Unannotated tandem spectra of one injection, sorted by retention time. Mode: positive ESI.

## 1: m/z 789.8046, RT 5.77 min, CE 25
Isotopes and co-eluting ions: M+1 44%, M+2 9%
789.8038 <100>
184.0737 <13>
565.6364 <11>
207.1603 <10>
715.7139 <9>
488.3780 <9>
546.9568 <8>
713.4171 <7>
205.2161 <6>

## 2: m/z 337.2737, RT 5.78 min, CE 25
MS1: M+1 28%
337.2732 <100>
81.0704 <57>
88.1126 <45>
80.9484 <42>
95.0861 <28>
183.0390 <27>

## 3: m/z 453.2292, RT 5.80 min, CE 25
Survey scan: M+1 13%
102.1283 <100>
97.4846 <5>

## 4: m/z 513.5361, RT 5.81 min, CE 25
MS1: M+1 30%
284.2950 <100>
256.2632 <79>
513.5342 <51>
312.3269 <51>
228.2323 <44>
420.2486 <27>
394.1814 <26>
99.0810 <20>

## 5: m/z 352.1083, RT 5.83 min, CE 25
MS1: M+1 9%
102.1283 <100>
180.0681 <4>
162.1348 <3>

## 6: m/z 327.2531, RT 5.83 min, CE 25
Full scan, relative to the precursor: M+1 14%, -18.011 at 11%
327.2523 <100>
133.0863 <78>
127.1118 <50>
109.1015 <49>
95.0859 <45>
240.2937 <42>
217.1947 <41>
224.1971 <41>
299.7303 <41>

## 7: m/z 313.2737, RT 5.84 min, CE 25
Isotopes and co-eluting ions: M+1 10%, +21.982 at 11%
186.9122 <100>
313.2714 <81>
109.1015 <72>
244.8720 <71>
95.0861 <68>
279.8160 <65>
154.1712 <65>
223.1083 <58>
160.1131 <56>

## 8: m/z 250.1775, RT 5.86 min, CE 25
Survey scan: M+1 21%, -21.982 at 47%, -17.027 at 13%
250.1781 <100>
241.9877 <11>
75.1032 <9>
208.2295 <8>

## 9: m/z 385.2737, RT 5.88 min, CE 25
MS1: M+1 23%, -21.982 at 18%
316.8675 <100>
220.8706 <99>
93.0706 <95>
91.0552 <94>

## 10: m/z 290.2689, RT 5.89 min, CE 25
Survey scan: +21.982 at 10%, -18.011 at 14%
290.2680 <100>
242.2472 <12>
244.1929 <5>
122.0819 <5>
151.1873 <4>
166.0446 <4>

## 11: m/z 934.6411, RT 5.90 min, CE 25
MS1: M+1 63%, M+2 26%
415.1777 <100>
527.2998 <81>
471.2379 <73>
675.3467 <38>
637.3022 <32>
563.2228 <27>
306.6905 <21>
122.1560 <20>
112.1407 <20>
190.2062 <19>

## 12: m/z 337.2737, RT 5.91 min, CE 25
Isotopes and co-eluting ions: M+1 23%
88.1129 <100>
337.2729 <73>
97.4852 <62>
97.4791 <61>
216.5186 <33>
81.3291 <31>
147.6445 <30>
80.1967 <28>

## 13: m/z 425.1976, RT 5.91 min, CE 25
88.1127 <100>
220.9344 <78>
288.9207 <43>
102.1283 <40>
345.2915 <40>
90.9777 <37>
95.9522 <35>
393.6862 <34>
318.2934 <34>
116.8882 <33>

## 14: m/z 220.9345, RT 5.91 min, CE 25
90.9774 <100>

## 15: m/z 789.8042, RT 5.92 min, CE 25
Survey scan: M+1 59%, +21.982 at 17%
789.8079 <100>
184.0735 <24>
207.1618 <16>
419.8070 <10>
308.0242 <8>
129.0147 <8>

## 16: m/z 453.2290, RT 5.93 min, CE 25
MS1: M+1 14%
102.1283 <100>
422.1918 <3>
373.8822 <3>

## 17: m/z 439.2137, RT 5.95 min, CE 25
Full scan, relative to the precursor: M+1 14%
102.1283 <100>
88.1129 <38>
97.4844 <8>
273.3554 <5>
92.3736 <5>
97.4786 <5>
79.2916 <5>
274.4818 <4>

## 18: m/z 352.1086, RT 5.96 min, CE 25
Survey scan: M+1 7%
102.1283 <100>

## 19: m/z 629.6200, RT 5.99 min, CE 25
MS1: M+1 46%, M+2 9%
256.2636 <100>
284.2954 <77>
312.3251 <43>
602.5757 <9>
241.2603 <8>
77.9535 <7>

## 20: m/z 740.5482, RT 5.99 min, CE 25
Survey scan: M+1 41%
88.1128 <100>
97.4801 <5>
728.9006 <3>
97.4850 <3>
104.3858 <3>
339.5598 <3>

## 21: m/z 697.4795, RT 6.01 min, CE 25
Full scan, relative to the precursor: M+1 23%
119.0860 <100>
239.2382 <25>
408.1088 <25>
615.2113 <25>
636.9914 <22>
105.8468 <22>
407.0546 <21>
232.8745 <21>
244.1725 <20>
160.9167 <20>

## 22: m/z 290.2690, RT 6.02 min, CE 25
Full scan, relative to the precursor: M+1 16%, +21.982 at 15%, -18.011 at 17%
290.2681 <100>
242.2473 <12>
90.9772 <8>
205.8447 <6>

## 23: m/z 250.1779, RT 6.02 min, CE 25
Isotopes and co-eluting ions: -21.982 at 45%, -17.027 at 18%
250.1781 <100>
241.9871 <15>
99.8932 <9>
82.9324 <9>
103.9679 <8>

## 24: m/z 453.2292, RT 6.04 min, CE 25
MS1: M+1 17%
102.1282 <100>

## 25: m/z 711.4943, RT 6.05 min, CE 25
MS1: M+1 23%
184.0734 <100>
239.2071 <27>
544.5908 <22>
102.8786 <21>
116.0812 <18>

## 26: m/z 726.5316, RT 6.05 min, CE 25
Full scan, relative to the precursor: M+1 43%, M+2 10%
184.0729 <100>
119.0860 <84>
385.2963 <27>
239.2357 <27>
530.0938 <19>
386.2936 <19>
494.4810 <19>
214.8825 <19>
181.1558 <18>

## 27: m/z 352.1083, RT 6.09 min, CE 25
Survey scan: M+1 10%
102.1283 <100>
212.9441 <5>
76.9274 <4>

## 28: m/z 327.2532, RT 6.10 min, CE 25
327.2523 <100>
127.1119 <73>
95.0860 <69>
89.0605 <65>
133.0858 <45>
109.1018 <39>
125.8658 <31>
81.0707 <31>
77.0470 <28>

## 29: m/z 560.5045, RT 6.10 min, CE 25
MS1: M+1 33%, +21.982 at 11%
560.5032 <100>
256.2640 <68>
97.4804 <20>
115.1487 <10>
78.5518 <9>
90.8557 <8>

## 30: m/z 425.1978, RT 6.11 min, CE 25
88.1128 <100>
220.9337 <50>
90.9767 <46>
131.0942 <44>
289.2044 <42>
116.1332 <38>

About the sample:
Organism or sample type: Homo sapiens
Mass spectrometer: Thermo Q Exactive Orbitrap
Run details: method: positive ion mode; medium: DMEM with 10% fetal bovine serum; extract: methanol-chloroform lipid extraction; material: renal cancer cells; strain: RCC4; genotype: STBD1 knockdown (shSTBD1)
Title: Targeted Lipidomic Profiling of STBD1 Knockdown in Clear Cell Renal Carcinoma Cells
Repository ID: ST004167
